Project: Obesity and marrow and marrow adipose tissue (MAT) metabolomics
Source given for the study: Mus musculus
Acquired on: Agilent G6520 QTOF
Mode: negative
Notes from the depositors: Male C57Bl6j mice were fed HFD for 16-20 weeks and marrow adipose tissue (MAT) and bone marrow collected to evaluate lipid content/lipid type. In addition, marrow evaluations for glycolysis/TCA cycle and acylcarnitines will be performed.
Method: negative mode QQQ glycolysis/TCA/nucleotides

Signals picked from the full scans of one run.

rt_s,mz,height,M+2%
738,307.990,8.5e2,-
738,423.347,7.9e2,-
739,419.316,1.0e3,-
739,232.925,9.2e2,-
741,246.896,9.0e2,-
742,435.343,1.1e3,-
745,453.360,1.0e3,-
745,457.348,7.9e2,-
747,511.402,1.2e3,-
747,258.849,8.4e2,-
749,417.308,1.0e3,-
751,439.344,1.3e3,-
753,426.368,1.6e3,-
753,485.382,1.5e3,-
753,304.940,9.5e2,-
754,481.355,1.4e3,-
757,515.374,1.5e3,-
758,535.403,2.2e3,-
758,225.066,9.6e2,-
759,461.328,1.8e3,-
761,247.042,1.4e3,-
761,435.331,9.3e2,-
766,419.319,1.8e3,-
766,411.349,9.5e2,-
766,451.345,8.8e2,-
767,232.923,9.6e2,-
767,507.370,8.6e2,-
767,249.975,8.4e2,-
768,303.234,1.7e3,21
768,241.217,1.0e3,-
768,499.380,9.9e2,-
769,437.329,2.0e3,-
769,280.237,1.5e3,-
769,286.915,1.1e3,-
770,483.370,1.7e3,-
770,473.362,1.3e3,-
770,180.927,1.2e3,-
770,479.341,8.7e2,-
770,505.352,8.3e2,-
771,421.333,2.3e3,-
771,493.390,1.5e3,-
771,269.248,1.1e3,-
771,131.083,9.8e2,-
771,296.867,8.6e2,-
771,464.349,8.5e2,-
772,130.087,2.2e3,-
772,246.578,1.3e3,-
772,433.313,1.0e3,-
772,238.901,9.5e2,-
772,417.307,8.5e2,-
773,272.828,1.1e3,-
773,154.946,9.6e2,-
774,227.202,1.7e3,-
774,119.036,1.6e3,-
774,112.052,1.5e3,-
774,247.054,1.5e3,-
774,114.056,1.4e3,-
774,256.854,1.4e3,-
774,423.347,1.4e3,-
774,135.045,1.2e3,-
774,246.900,1.2e3,-
774,409.333,1.0e3,-
774,407.299,9.7e2,-
774,200.890,9.1e2,-
774,278.907,8.9e2,-
774,344.874,8.5e2,-
775,392.289,1.5e3,-
775,198.893,1.4e3,-
775,204.969,1.3e3,-
775,220.944,1.0e3,-
775,320.834,1.0e3,-
775,214.866,8.3e2,-
775,196.901,8.1e2,-
775,278.848,8.0e2,-
775,216.864,7.9e2,-
776,110.898,8.5e2,-
776,254.865,8.2e2,-
777,489.360,3.2e3,-
777,262.873,1.5e3,-
777,445.329,1.1e3,-
778,227.205,1.1e3,-
778,220.888,9.7e2,-
779,393.301,1.2e3,-
785,437.315,1.2e3,-
785,441.359,1.1e3,-
785,435.324,9.8e2,-
787,156.992,1.0e3,-
788,288.618,9.2e2,-
789,510.256,2.6e3,-
790,328.163,1.1e3,-
790,122.967,8.0e2,-
791,249.975,1.1e3,-
794,389.270,1.1e3,-
794,445.332,9.9e2,-
794,262.873,8.8e2,-
796,481.238,1.2e3,-
796,249.976,9.1e2,-
797,489.359,2.9e3,-
799,512.270,2.4e3,-
799,447.344,9.1e2,-
